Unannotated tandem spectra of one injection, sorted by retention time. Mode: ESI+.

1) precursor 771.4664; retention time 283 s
moz 70.0215, ab 6; moz 86.0559, ab 9; moz 155.0522, ab 27; moz 245.0766, ab 5; moz 320.1479, ab 100; moz 321.1489, ab 16; moz 339.2170, ab 17; moz 452.3033, ab 6

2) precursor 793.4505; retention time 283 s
moz 308.1616, ab 5; moz 337.2564, ab 8; moz 620.3448, ab 6; moz 646.3801, ab 38; moz 647.3884, ab 17; moz 793.4512, ab 100

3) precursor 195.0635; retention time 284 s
moz 83.0195, ab 8; moz 109.0040, ab 4; moz 110.0355, ab 25; moz 123.0088, ab 17; moz 138.0346, ab 100; moz 139.0373, ab 5; moz 195.0629, ab 24

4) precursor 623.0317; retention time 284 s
moz 331.9410, ab 16; moz 393.9619, ab 26; moz 413.9686, ab 16; moz 415.9630, ab 15; moz 455.9818, ab 24; moz 475.9885, ab 25; moz 477.9835, ab 40; moz 540.0033, ab 100; moz 558.0139, ab 32; moz 623.0309, ab 83

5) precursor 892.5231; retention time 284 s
moz 320.1476, ab 2; moz 323.1463, ab 1; moz 350.2303, ab 1; moz 438.2923, ab 1; moz 545.3635, ab 1; moz 548.3720, ab 1; moz 745.4525, ab 12; moz 746.4573, ab 4; moz 747.4551, ab 1; moz 892.5216, ab 100

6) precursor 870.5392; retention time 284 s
moz 86.0558, ab 22; moz 155.0532, ab 13; moz 297.2024, ab 11; moz 320.1471, ab 90; moz 321.1501, ab 22; moz 325.1990, ab 100; moz 326.2027, ab 21; moz 438.2890, ab 100; moz 439.2919, ab 27; moz 551.3782, ab 17

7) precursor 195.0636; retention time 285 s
moz 83.0192, ab 7; moz 109.0033, ab 7; moz 110.0354, ab 28; moz 123.0089, ab 20; moz 138.0347, ab 100; moz 139.0384, ab 6; moz 195.0634, ab 24

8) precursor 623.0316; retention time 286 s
moz 331.9408, ab 13; moz 393.9617, ab 28; moz 413.9698, ab 16; moz 415.9642, ab 14; moz 455.9827, ab 20; moz 475.9880, ab 21; moz 477.9851, ab 43; moz 540.0029, ab 100; moz 558.0146, ab 31; moz 623.0323, ab 86

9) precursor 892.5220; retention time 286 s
moz 155.0504, ab 1; moz 295.1867, ab 1; moz 320.1472, ab 2; moz 342.1270, ab 1; moz 383.2214, ab 1; moz 576.3749, ab 1; moz 745.4532, ab 14; moz 746.4585, ab 6; moz 747.4583, ab 1; moz 892.5219, ab 100

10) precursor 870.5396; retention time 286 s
moz 86.0564, ab 25; moz 155.0523, ab 14; moz 320.1478, ab 94; moz 321.1515, ab 14; moz 325.1994, ab 100; moz 326.2037, ab 18; moz 433.2384, ab 10; moz 438.2894, ab 90; moz 439.2941, ab 22; moz 551.3782, ab 15

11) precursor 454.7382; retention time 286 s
moz 110.0330, ab 15; moz 120.0471, ab 66; moz 222.9446, ab 13; moz 329.6853, ab 13; moz 352.6891, ab 60; moz 353.1922, ab 19; moz 358.1950, ab 11; moz 381.1989, ab 100; moz 381.7014, ab 53; moz 454.7349, ab 21

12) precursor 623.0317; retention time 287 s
moz 331.9394, ab 14; moz 393.9625, ab 28; moz 413.9691, ab 18; moz 415.9650, ab 15; moz 455.9825, ab 23; moz 475.9889, ab 25; moz 477.9842, ab 42; moz 540.0035, ab 100; moz 558.0151, ab 36; moz 623.0315, ab 86

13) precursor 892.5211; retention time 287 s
moz 195.0670, ab 1; moz 235.1237, ab 1; moz 320.1463, ab 2; moz 348.2110, ab 1; moz 383.2156, ab 1; moz 461.3137, ab 1; moz 745.4525, ab 11; moz 746.4529, ab 3; moz 747.4587, ab 1; moz 892.5209, ab 100

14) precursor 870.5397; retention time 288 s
moz 86.0559, ab 25; moz 155.0536, ab 12; moz 297.2068, ab 8; moz 320.1468, ab 79; moz 321.1512, ab 15; moz 325.1996, ab 100; moz 326.2014, ab 14; moz 438.2896, ab 78; moz 439.2935, ab 31; moz 551.3786, ab 17

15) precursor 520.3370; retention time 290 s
moz 86.0551, ab 6; moz 104.0693, ab 20; moz 124.9656, ab 5; moz 184.0479, ab 100; moz 185.0496, ab 5; moz 186.0499, ab 3; moz 195.0654, ab 4; moz 502.3252, ab 4; moz 520.3347, ab 8

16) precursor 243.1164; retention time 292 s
moz 98.0213, ab 7; moz 98.9372, ab 100; moz 102.9314, ab 3; moz 116.9513, ab 47; moz 120.0462, ab 16; moz 124.0508, ab 5; moz 134.9648, ab 20; moz 152.9768, ab 9; moz 154.0468, ab 8; moz 243.1156, ab 6

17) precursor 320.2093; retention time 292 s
moz 93.0300, ab 4; moz 103.0168, ab 7; moz 104.9570, ab 4; moz 120.0462, ab 100; moz 166.0572, ab 13; moz 209.1422, ab 40; moz 210.1456, ab 6; moz 274.9577, ab 4

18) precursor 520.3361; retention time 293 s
moz 104.0703, ab 17; moz 105.0732, ab 5; moz 124.9658, ab 10; moz 146.9512, ab 11; moz 184.0482, ab 100; moz 195.0665, ab 9; moz 228.9600, ab 7; moz 357.1379, ab 8; moz 502.3325, ab 7; moz 520.3339, ab 5

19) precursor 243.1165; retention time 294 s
moz 84.0391, ab 4; moz 91.0146, ab 4; moz 98.9374, ab 100; moz 102.9303, ab 5; moz 103.0169, ab 4; moz 116.9507, ab 36; moz 120.0470, ab 16; moz 134.9655, ab 11; moz 152.9751, ab 4; moz 154.0441, ab 8

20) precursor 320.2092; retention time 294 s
moz 86.0541, ab 7; moz 98.9374, ab 8; moz 104.9556, ab 10; moz 120.0461, ab 100; moz 121.0503, ab 12; moz 131.0157, ab 8; moz 166.0596, ab 11; moz 209.1435, ab 22; moz 210.1487, ab 7; moz 216.9267, ab 6

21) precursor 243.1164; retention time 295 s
moz 98.9372, ab 100; moz 116.9513, ab 38; moz 120.0455, ab 10; moz 124.0539, ab 8; moz 134.9649, ab 28; moz 152.9761, ab 7; moz 153.0379, ab 4; moz 154.0458, ab 10; moz 176.9800, ab 4; moz 243.1163, ab 5

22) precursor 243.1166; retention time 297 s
moz 98.0217, ab 4; moz 98.9371, ab 100; moz 107.0237, ab 4; moz 116.9508, ab 59; moz 120.0474, ab 21; moz 124.0538, ab 9; moz 134.9643, ab 23; moz 152.9801, ab 11; moz 154.0436, ab 15; moz 172.0860, ab 5

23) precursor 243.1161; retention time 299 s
moz 98.0242, ab 4; moz 98.9371, ab 100; moz 102.9318, ab 8; moz 116.9504, ab 47; moz 120.0458, ab 14; moz 124.0550, ab 7; moz 134.9647, ab 10; moz 152.9780, ab 6; moz 153.0365, ab 4; moz 154.0446, ab 7

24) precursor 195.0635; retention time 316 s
moz 69.0003, ab 4; moz 83.0193, ab 9; moz 98.0217, ab 5; moz 109.0022, ab 5; moz 110.0355, ab 29; moz 123.0090, ab 21; moz 138.0346, ab 100; moz 195.0632, ab 28

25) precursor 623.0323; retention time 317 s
moz 331.9420, ab 12; moz 393.9630, ab 22; moz 413.9691, ab 13; moz 415.9641, ab 13; moz 455.9815, ab 19; moz 475.9880, ab 22; moz 477.9843, ab 42; moz 540.0035, ab 100; moz 558.0148, ab 35; moz 623.0313, ab 91

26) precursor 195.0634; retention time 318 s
moz 83.0190, ab 8; moz 98.0216, ab 4; moz 109.0028, ab 5; moz 110.0351, ab 24; moz 123.0085, ab 16; moz 138.0348, ab 100; moz 139.0374, ab 6; moz 195.0639, ab 21

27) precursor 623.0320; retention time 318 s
moz 351.9477, ab 12; moz 393.9604, ab 24; moz 413.9690, ab 15; moz 415.9635, ab 14; moz 455.9811, ab 21; moz 475.9873, ab 24; moz 477.9849, ab 38; moz 540.0026, ab 100; moz 558.0140, ab 34; moz 623.0307, ab 90

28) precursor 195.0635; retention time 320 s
moz 70.0212, ab 3; moz 83.0188, ab 10; moz 109.0039, ab 6; moz 110.0351, ab 32; moz 111.0193, ab 3; moz 123.0085, ab 16; moz 138.0348, ab 100; moz 139.0364, ab 4; moz 195.0627, ab 27

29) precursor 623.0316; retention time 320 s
moz 331.9409, ab 12; moz 393.9610, ab 24; moz 413.9690, ab 15; moz 415.9648, ab 16; moz 455.9830, ab 22; moz 475.9874, ab 27; moz 477.9843, ab 41; moz 540.0029, ab 100; moz 558.0145, ab 35; moz 623.0311, ab 89

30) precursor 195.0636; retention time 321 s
moz 83.0195, ab 11; moz 109.0042, ab 5; moz 110.0351, ab 29; moz 123.0092, ab 19; moz 138.0347, ab 100; moz 139.0390, ab 3; moz 195.0636, ab 22

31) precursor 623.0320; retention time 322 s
moz 331.9419, ab 13; moz 393.9614, ab 25; moz 413.9697, ab 17; moz 415.9639, ab 14; moz 455.9818, ab 20; moz 475.9888, ab 22; moz 477.9849, ab 41; moz 540.0031, ab 100; moz 558.0145, ab 34; moz 623.0316, ab 90

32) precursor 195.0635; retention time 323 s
moz 83.0191, ab 9; moz 98.0222, ab 4; moz 109.0029, ab 5; moz 110.0349, ab 34; moz 123.0089, ab 24; moz 138.0347, ab 100; moz 139.0367, ab 5; moz 195.0639, ab 21

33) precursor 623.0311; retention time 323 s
moz 331.9407, ab 15; moz 393.9618, ab 25; moz 413.9696, ab 16; moz 415.9627, ab 15; moz 455.9813, ab 26; moz 475.9879, ab 27; moz 477.9846, ab 45; moz 540.0022, ab 100; moz 558.0149, ab 35; moz 623.0312, ab 95

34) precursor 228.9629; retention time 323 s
moz 64.9322, ab 100; moz 74.0165, ab 39; moz 88.0397, ab 35; moz 102.0546, ab 59; moz 125.0365, ab 43; moz 130.0910, ab 28; moz 148.0564, ab 26; moz 169.0703, ab 27; moz 181.0689, ab 43; moz 205.9632, ab 26

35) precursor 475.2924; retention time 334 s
moz 104.9547, ab 8; moz 186.9718, ab 8; moz 251.0286, ab 100; moz 252.0314, ab 15; moz 307.0956, ab 92; moz 308.0979, ab 23; moz 325.1088, ab 6; moz 363.1621, ab 69; moz 364.1653, ab 14; moz 473.3421, ab 13

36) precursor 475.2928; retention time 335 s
moz 104.9549, ab 8; moz 186.9696, ab 3; moz 251.0276, ab 100; moz 252.0306, ab 12; moz 307.0954, ab 97; moz 308.1002, ab 19; moz 363.1618, ab 74; moz 364.1661, ab 22; moz 365.1695, ab 3; moz 473.3397, ab 13

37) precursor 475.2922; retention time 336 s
moz 251.0280, ab 100; moz 252.0318, ab 12; moz 307.0957, ab 84; moz 308.0984, ab 15; moz 363.1619, ab 64; moz 364.1652, ab 14

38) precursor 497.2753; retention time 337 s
moz 104.9572, ab 6; moz 186.9706, ab 9; moz 268.9756, ab 2; moz 441.2099, ab 26; moz 442.2097, ab 7; moz 497.2747, ab 100

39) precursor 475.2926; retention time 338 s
moz 251.0283, ab 100; moz 252.0314, ab 15; moz 307.0952, ab 88; moz 308.0990, ab 15; moz 363.1615, ab 66; moz 364.1644, ab 15

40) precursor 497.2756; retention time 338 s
moz 104.9551, ab 9; moz 182.9311, ab 2; moz 186.9708, ab 9; moz 385.1467, ab 6; moz 441.2101, ab 32; moz 442.2139, ab 11; moz 497.2741, ab 100

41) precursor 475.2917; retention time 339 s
moz 104.9557, ab 5; moz 251.0280, ab 100; moz 252.0311, ab 19; moz 269.0408, ab 5; moz 307.0950, ab 90; moz 308.0986, ab 18; moz 363.1614, ab 65; moz 364.1652, ab 21

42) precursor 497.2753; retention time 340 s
moz 104.9546, ab 17; moz 172.9513, ab 3; moz 186.9696, ab 10; moz 264.9384, ab 4; moz 441.2094, ab 23; moz 442.2049, ab 5; moz 497.2735, ab 100

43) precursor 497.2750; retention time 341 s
moz 104.9548, ab 11; moz 166.9795, ab 5; moz 172.9496, ab 4; moz 186.9694, ab 38; moz 195.0635, ab 12; moz 268.9832, ab 6; moz 385.1389, ab 7; moz 441.2082, ab 38; moz 442.2124, ab 12; moz 497.2733, ab 100

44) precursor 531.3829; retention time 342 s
moz 64.9312, ab 3; moz 128.9185, ab 3; moz 214.9456, ab 3; moz 228.9659, ab 9; moz 251.0278, ab 8; moz 307.0955, ab 12; moz 363.1623, ab 18; moz 364.1599, ab 4; moz 419.2236, ab 6; moz 531.3834, ab 100

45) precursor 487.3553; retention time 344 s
moz 104.9557, ab 11; moz 120.9339, ab 3; moz 128.9158, ab 3; moz 172.9570, ab 4; moz 176.0381, ab 3; moz 186.9693, ab 11; moz 268.9811, ab 4; moz 363.1649, ab 3; moz 485.1043, ab 6; moz 487.3557, ab 100

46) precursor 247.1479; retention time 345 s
moz 98.0222, ab 5; moz 107.0240, ab 15; moz 120.0463, ab 21; moz 124.0533, ab 100; moz 125.0583, ab 5; moz 148.0562, ab 18; moz 154.0450, ab 13; moz 165.0887, ab 7

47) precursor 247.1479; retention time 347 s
moz 83.0192, ab 5; moz 120.0476, ab 17; moz 124.0530, ab 100; moz 148.0560, ab 33; moz 154.0459, ab 14; moz 172.0941, ab 5

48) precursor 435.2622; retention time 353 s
moz 104.9554, ab 100; moz 186.9702, ab 27; moz 188.9450, ab 10; moz 268.9780, ab 6; moz 301.1963, ab 23; moz 302.1975, ab 13; moz 353.2550, ab 46; moz 354.2598, ab 10; moz 375.2386, ab 9; moz 433.3240, ab 5

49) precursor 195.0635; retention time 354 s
moz 83.0201, ab 7; moz 109.0032, ab 5; moz 110.0347, ab 24; moz 123.0085, ab 12; moz 138.0348, ab 100; moz 154.0445, ab 3; moz 195.0629, ab 20

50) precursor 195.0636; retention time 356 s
moz 83.0191, ab 9; moz 109.0039, ab 4; moz 110.0353, ab 29; moz 123.0089, ab 19; moz 138.0343, ab 100; moz 139.0375, ab 4; moz 154.0444, ab 4; moz 195.0630, ab 27

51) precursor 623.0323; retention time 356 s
moz 331.9411, ab 15; moz 393.9604, ab 25; moz 413.9712, ab 17; moz 415.9652, ab 14; moz 455.9807, ab 19; moz 475.9905, ab 24; moz 477.9846, ab 42; moz 540.0028, ab 100; moz 558.0139, ab 29; moz 623.0316, ab 90

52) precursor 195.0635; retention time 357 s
moz 83.0187, ab 7; moz 109.0039, ab 9; moz 110.0351, ab 30; moz 123.0094, ab 19; moz 138.0348, ab 100; moz 139.0380, ab 6; moz 154.0454, ab 4; moz 195.0634, ab 31

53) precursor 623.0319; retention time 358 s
moz 331.9413, ab 16; moz 393.9630, ab 24; moz 413.9695, ab 17; moz 415.9649, ab 18; moz 455.9826, ab 23; moz 475.9883, ab 25; moz 477.9845, ab 46; moz 540.0027, ab 100; moz 558.0137, ab 34; moz 623.0321, ab 88

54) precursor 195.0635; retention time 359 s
moz 70.0213, ab 3; moz 83.0190, ab 5; moz 109.0034, ab 4; moz 110.0354, ab 32; moz 123.0098, ab 17; moz 138.0348, ab 100; moz 139.0362, ab 4; moz 154.0434, ab 5; moz 195.0636, ab 27

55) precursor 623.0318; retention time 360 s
moz 331.9407, ab 12; moz 393.9610, ab 25; moz 413.9707, ab 15; moz 415.9651, ab 14; moz 455.9838, ab 18; moz 475.9868, ab 23; moz 477.9842, ab 38; moz 540.0037, ab 100; moz 558.0152, ab 31; moz 623.0308, ab 82

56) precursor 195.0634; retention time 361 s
moz 83.0193, ab 8; moz 109.0034, ab 4; moz 110.0345, ab 23; moz 111.0211, ab 3; moz 123.0085, ab 15; moz 138.0348, ab 100; moz 139.0354, ab 7; moz 195.0622, ab 21

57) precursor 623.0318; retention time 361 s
moz 331.9414, ab 12; moz 393.9614, ab 25; moz 413.9681, ab 15; moz 415.9634, ab 15; moz 455.9819, ab 16; moz 475.9888, ab 26; moz 477.9853, ab 42; moz 540.0037, ab 100; moz 558.0145, ab 36; moz 623.0315, ab 88

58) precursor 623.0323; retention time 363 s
moz 331.9417, ab 11; moz 393.9626, ab 20; moz 413.9691, ab 15; moz 415.9634, ab 13; moz 455.9816, ab 21; moz 475.9893, ab 20; moz 477.9830, ab 34; moz 540.0031, ab 100; moz 558.0135, ab 28; moz 623.0312, ab 83

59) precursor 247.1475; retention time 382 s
moz 107.0227, ab 11; moz 124.0532, ab 100; moz 125.0578, ab 3; moz 148.0566, ab 27; moz 165.0852, ab 12

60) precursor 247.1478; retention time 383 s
moz 83.0186, ab 4; moz 103.0192, ab 5; moz 107.0238, ab 9; moz 124.0535, ab 100; moz 125.0562, ab 4; moz 148.0572, ab 38; moz 149.0611, ab 4; moz 165.0844, ab 15; moz 189.0848, ab 7

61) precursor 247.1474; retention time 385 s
moz 80.9044, ab 7; moz 83.0188, ab 4; moz 104.9563, ab 8; moz 107.0234, ab 13; moz 124.0535, ab 100; moz 148.0573, ab 27; moz 154.0491, ab 4; moz 165.0853, ab 13

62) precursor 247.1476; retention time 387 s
moz 80.9066, ab 6; moz 82.9025, ab 3; moz 107.0233, ab 11; moz 120.0459, ab 5; moz 124.0532, ab 100; moz 125.0539, ab 3; moz 148.0560, ab 29; moz 165.0849, ab 7

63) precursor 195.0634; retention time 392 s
moz 83.0203, ab 9; moz 110.0345, ab 41; moz 123.0088, ab 13; moz 138.0345, ab 100; moz 139.0358, ab 8; moz 154.0448, ab 4; moz 195.0635, ab 31

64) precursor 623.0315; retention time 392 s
moz 331.9417, ab 13; moz 393.9621, ab 19; moz 413.9709, ab 13; moz 415.9666, ab 15; moz 455.9839, ab 15; moz 475.9868, ab 24; moz 477.9838, ab 35; moz 540.0037, ab 100; moz 558.0164, ab 31; moz 623.0321, ab 91

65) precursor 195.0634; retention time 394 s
moz 68.9992, ab 3; moz 83.0202, ab 8; moz 109.0032, ab 7; moz 110.0352, ab 28; moz 123.0100, ab 12; moz 138.0345, ab 100; moz 139.0382, ab 4; moz 195.0653, ab 22

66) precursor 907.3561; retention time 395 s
moz 515.1930, ab 1; moz 907.3555, ab 100

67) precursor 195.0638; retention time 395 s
moz 83.0192, ab 7; moz 109.0026, ab 6; moz 110.0351, ab 32; moz 123.0096, ab 14; moz 138.0344, ab 100; moz 139.0380, ab 3; moz 195.0636, ab 19

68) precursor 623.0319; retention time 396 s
moz 393.9603, ab 26; moz 413.9700, ab 15; moz 455.9800, ab 20; moz 475.9874, ab 30; moz 477.9867, ab 42; moz 540.0021, ab 100; moz 558.0134, ab 30; moz 620.4081, ab 34; moz 620.9092, ab 25; moz 623.0316, ab 86

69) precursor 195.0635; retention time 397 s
moz 70.0210, ab 3; moz 83.0194, ab 8; moz 98.0228, ab 3; moz 109.0025, ab 5; moz 110.0354, ab 13; moz 123.0095, ab 17; moz 138.0345, ab 100; moz 139.0366, ab 4; moz 154.0422, ab 3; moz 195.0642, ab 30

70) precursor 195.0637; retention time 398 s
moz 83.0194, ab 8; moz 109.0028, ab 4; moz 110.0358, ab 35; moz 123.0082, ab 12; moz 138.0345, ab 100; moz 139.0377, ab 5; moz 154.0429, ab 5; moz 195.0638, ab 20

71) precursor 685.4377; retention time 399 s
moz 184.8618, ab 2; moz 186.9705, ab 1; moz 228.9622, ab 2; moz 266.8722, ab 1; moz 308.8716, ab 1; moz 519.2585, ab 8; moz 520.2603, ab 4; moz 521.2591, ab 1; moz 685.4377, ab 100

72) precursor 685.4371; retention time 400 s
moz 184.8645, ab 3; moz 284.8003, ab 1; moz 346.7802, ab 1; moz 519.2562, ab 9; moz 520.2702, ab 3; moz 685.4378, ab 100

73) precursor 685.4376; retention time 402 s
moz 104.9554, ab 1; moz 162.8792, ab 1; moz 184.8652, ab 3; moz 185.8643, ab 1; moz 228.9618, ab 1; moz 519.2575, ab 10; moz 520.2628, ab 4; moz 598.3912, ab 1; moz 683.4348, ab 1; moz 685.4370, ab 100

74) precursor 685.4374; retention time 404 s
moz 182.8712, ab 1; moz 184.8616, ab 1; moz 186.9676, ab 1; moz 228.9603, ab 2; moz 266.8746, ab 1; moz 346.7748, ab 1; moz 366.8105, ab 1; moz 519.2588, ab 10; moz 520.2590, ab 3; moz 685.4380, ab 100

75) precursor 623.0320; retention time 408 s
moz 351.9489, ab 11; moz 393.9606, ab 25; moz 413.9702, ab 12; moz 415.9673, ab 11; moz 455.9803, ab 15; moz 475.9880, ab 23; moz 477.9845, ab 42; moz 540.0027, ab 100; moz 558.0139, ab 31; moz 623.0328, ab 78

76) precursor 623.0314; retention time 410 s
moz 331.9405, ab 15; moz 393.9650, ab 30; moz 413.9674, ab 26; moz 415.9649, ab 17; moz 455.9804, ab 26; moz 475.9867, ab 26; moz 477.9861, ab 40; moz 540.0050, ab 100; moz 558.0117, ab 28; moz 623.0333, ab 94

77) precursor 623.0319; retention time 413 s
moz 184.8628, ab 22; moz 351.9463, ab 15; moz 393.9615, ab 28; moz 413.9686, ab 18; moz 455.9816, ab 26; moz 475.9918, ab 29; moz 477.9840, ab 33; moz 540.0015, ab 95; moz 558.0150, ab 41; moz 623.0298, ab 100

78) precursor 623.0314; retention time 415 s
moz 331.9405, ab 13; moz 393.9617, ab 23; moz 413.9672, ab 14; moz 415.9635, ab 11; moz 455.9837, ab 14; moz 475.9906, ab 20; moz 477.9842, ab 32; moz 540.0051, ab 100; moz 558.0124, ab 29; moz 623.0315, ab 68

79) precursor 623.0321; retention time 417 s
moz 184.8641, ab 15; moz 331.9433, ab 12; moz 393.9620, ab 17; moz 413.9712, ab 14; moz 415.9652, ab 12; moz 475.9907, ab 19; moz 477.9822, ab 41; moz 540.0025, ab 100; moz 558.0165, ab 27; moz 623.0303, ab 65

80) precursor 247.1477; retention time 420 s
moz 83.0177, ab 4; moz 107.0236, ab 5; moz 124.0530, ab 100; moz 125.0556, ab 10; moz 148.0570, ab 29; moz 165.0855, ab 16; moz 184.8621, ab 6; moz 189.0880, ab 3

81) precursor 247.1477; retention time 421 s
moz 83.0210, ab 4; moz 107.0252, ab 6; moz 124.0532, ab 100; moz 125.0570, ab 4; moz 148.0557, ab 26; moz 165.0859, ab 15; moz 184.8639, ab 9

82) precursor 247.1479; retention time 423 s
moz 83.0189, ab 4; moz 107.0236, ab 7; moz 120.0472, ab 5; moz 124.0534, ab 100; moz 125.0553, ab 4; moz 148.0571, ab 26; moz 154.0457, ab 4; moz 165.0841, ab 18; moz 184.8615, ab 6; moz 206.1181, ab 3

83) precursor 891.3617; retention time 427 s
moz 184.8652, ab 2; moz 186.9729, ab 2; moz 228.9626, ab 1; moz 415.1346, ab 4; moz 416.1353, ab 2; moz 499.1981, ab 1; moz 891.3602, ab 100

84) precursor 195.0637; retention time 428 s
moz 82.0120, ab 3; moz 83.0196, ab 8; moz 97.0018, ab 3; moz 109.0036, ab 4; moz 110.0364, ab 17; moz 123.0092, ab 16; moz 138.0342, ab 100; moz 195.0634, ab 18

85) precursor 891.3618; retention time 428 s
moz 184.8611, ab 1; moz 186.9706, ab 1; moz 228.9630, ab 1; moz 284.7974, ab 1; moz 346.7776, ab 1; moz 415.1355, ab 5; moz 416.1451, ab 1; moz 499.1967, ab 1; moz 500.1951, ab 1; moz 891.3616, ab 100

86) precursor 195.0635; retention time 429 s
moz 83.0198, ab 5; moz 110.0349, ab 11; moz 123.0097, ab 16; moz 138.0348, ab 100; moz 139.0362, ab 4; moz 195.0636, ab 28

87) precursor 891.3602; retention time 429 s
moz 184.8648, ab 2; moz 186.9679, ab 2; moz 266.8740, ab 2; moz 284.8017, ab 1; moz 415.1375, ab 4; moz 519.2519, ab 1; moz 891.3603, ab 100

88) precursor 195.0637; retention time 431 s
moz 83.0198, ab 3; moz 109.0024, ab 5; moz 110.0346, ab 27; moz 123.0090, ab 14; moz 138.0344, ab 100; moz 139.0410, ab 4; moz 154.0418, ab 4; moz 195.0621, ab 21

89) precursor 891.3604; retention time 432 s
moz 172.9566, ab 3; moz 415.1420, ab 6; moz 499.1941, ab 4; moz 891.3596, ab 100

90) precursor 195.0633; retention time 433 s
moz 83.0211, ab 10; moz 109.0034, ab 5; moz 110.0350, ab 30; moz 111.0187, ab 4; moz 123.0091, ab 14; moz 138.0352, ab 100; moz 139.0379, ab 6; moz 195.0616, ab 12

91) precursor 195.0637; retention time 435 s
moz 82.0103, ab 4; moz 83.0191, ab 4; moz 109.0017, ab 7; moz 110.0350, ab 28; moz 123.0083, ab 18; moz 138.0343, ab 100; moz 195.0632, ab 20

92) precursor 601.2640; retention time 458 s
moz 64.9320, ab 4; moz 104.9555, ab 14; moz 172.9514, ab 4; moz 176.0420, ab 4; moz 184.8635, ab 5; moz 186.9710, ab 12; moz 519.2585, ab 100; moz 520.2611, ab 26; moz 521.2665, ab 5; moz 599.5212, ab 5

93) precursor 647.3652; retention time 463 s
moz 172.9520, ab 2; moz 176.0406, ab 1; moz 184.8634, ab 2; moz 186.9693, ab 1; moz 228.9592, ab 1; moz 254.9617, ab 1; moz 366.8094, ab 1; moz 608.4217, ab 1; moz 645.5026, ab 1; moz 647.3640, ab 100

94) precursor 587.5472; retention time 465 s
moz 104.9562, ab 5; moz 172.9531, ab 2; moz 184.8636, ab 3; moz 186.9707, ab 4; moz 254.9609, ab 2; moz 268.9812, ab 1; moz 519.2568, ab 16; moz 520.2646, ab 5; moz 585.5285, ab 2; moz 587.5476, ab 100

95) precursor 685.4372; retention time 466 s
moz 186.9711, ab 1; moz 519.2556, ab 2; moz 520.2616, ab 1; moz 647.3658, ab 5; moz 648.3627, ab 1; moz 683.3486, ab 1; moz 685.4369, ab 100

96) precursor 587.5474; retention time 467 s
moz 104.9550, ab 8; moz 176.0389, ab 2; moz 176.9851, ab 2; moz 184.8631, ab 3; moz 186.9699, ab 6; moz 519.2568, ab 12; moz 520.2586, ab 6; moz 585.4430, ab 2; moz 585.5290, ab 3; moz 587.5464, ab 100

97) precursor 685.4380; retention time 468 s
moz 104.9560, ab 1; moz 186.9715, ab 1; moz 519.2580, ab 3; moz 520.2613, ab 1; moz 647.3671, ab 2; moz 648.3640, ab 1; moz 683.3495, ab 1; moz 685.4377, ab 100

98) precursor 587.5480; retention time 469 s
moz 104.9555, ab 2; moz 176.0377, ab 2; moz 184.8646, ab 3; moz 186.9686, ab 5; moz 254.9624, ab 2; moz 519.2562, ab 14; moz 520.2614, ab 5; moz 585.4467, ab 1; moz 585.5237, ab 2; moz 587.5484, ab 100

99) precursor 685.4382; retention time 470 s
moz 104.9548, ab 1; moz 186.9698, ab 1; moz 519.2577, ab 3; moz 520.2607, ab 1; moz 608.4238, ab 1; moz 647.3661, ab 1; moz 683.4376, ab 1; moz 685.4374, ab 100

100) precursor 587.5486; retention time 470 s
moz 104.9550, ab 5; moz 175.0059, ab 2; moz 176.0388, ab 2; moz 184.8612, ab 2; moz 186.9713, ab 4; moz 474.3127, ab 2; moz 519.2574, ab 14; moz 520.2574, ab 4; moz 585.4503, ab 2; moz 587.5488, ab 100

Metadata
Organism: Paenibacillus
Acquired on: impact HD
Study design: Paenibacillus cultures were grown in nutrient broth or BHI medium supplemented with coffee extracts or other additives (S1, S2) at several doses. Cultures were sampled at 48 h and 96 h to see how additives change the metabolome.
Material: bacterial culture extract
Treatment: coffee extract
Time: 96 h
Medium: BHI
Study: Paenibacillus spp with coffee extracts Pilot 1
